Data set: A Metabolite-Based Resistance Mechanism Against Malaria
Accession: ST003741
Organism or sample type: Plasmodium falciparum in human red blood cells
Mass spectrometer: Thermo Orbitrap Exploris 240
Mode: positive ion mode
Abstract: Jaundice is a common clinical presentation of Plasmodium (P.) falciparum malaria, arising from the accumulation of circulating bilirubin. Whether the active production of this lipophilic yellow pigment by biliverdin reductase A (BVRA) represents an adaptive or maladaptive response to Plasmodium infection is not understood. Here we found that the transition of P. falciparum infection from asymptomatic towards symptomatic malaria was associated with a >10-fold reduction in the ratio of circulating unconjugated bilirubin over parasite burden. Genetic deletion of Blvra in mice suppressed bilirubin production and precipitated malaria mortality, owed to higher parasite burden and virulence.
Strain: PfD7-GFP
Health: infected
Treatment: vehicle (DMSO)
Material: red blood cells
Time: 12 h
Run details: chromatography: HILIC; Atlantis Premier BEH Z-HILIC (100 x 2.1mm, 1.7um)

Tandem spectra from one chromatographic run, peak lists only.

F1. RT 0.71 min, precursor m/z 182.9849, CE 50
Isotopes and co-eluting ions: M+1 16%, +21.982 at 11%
m/z 63.6564|829 70.4456|847 113.9639|1000 151.2027|799

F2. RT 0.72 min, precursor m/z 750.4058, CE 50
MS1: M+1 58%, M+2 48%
m/z 147.1168|58 175.1112|56 219.0937|94 331.1436|75 471.1480|120 487.1789|112 561.4536|60 693.3504|325 709.3797|1000 750.4030|294

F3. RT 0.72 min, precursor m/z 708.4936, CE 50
m/z 91.0543|49 105.0698|13 119.9307|13 147.1171|45 153.0693|22 229.1042|13 233.0360|33 251.0467|150 307.1094|31 327.0779|769 383.1403|545 383.2032|27 439.2030|587 495.2657|1000 551.3278|780 607.3896|371 607.5094|22 663.4536|71

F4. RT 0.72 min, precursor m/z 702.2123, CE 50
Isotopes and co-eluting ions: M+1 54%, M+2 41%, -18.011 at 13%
m/z 73.9310|306 91.0573|393 114.0745|341 208.8203|318 225.0423|544 268.9813|286 281.0505|429 285.0102|894 355.0710|1000 447.6502|278

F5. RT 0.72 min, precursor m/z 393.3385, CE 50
m/z 80.3423|362 129.5794|335 223.7815|333 322.2512|1000

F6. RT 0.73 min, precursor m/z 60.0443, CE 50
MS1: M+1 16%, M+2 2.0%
m/z 42.0338|10 43.0178|317 60.0443|1000

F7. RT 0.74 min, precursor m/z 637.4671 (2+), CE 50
m/z 133.0859|1000 140.2154|326 145.9092|336 177.1124|352 181.4756|403 188.6700|416 230.1901|352 934.8944|398

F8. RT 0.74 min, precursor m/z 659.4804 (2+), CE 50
m/z 233.6748|931 407.3184|933 518.9441|1000

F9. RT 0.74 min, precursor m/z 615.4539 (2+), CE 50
m/z 131.8684|380 133.0858|1000 133.6923|420 145.7190|386 147.7438|399 174.8619|429 209.9549|416 500.7900|469

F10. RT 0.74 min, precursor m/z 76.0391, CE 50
m/z 64.2529|232 76.0395|1000

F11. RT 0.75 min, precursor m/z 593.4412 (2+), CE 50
m/z 133.0863|1000 220.2935|844 252.6552|773 285.4423|764 372.9906|669

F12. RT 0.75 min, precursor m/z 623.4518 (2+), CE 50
m/z 168.3651|679 184.0234|598 187.2811|601 228.4206|1000
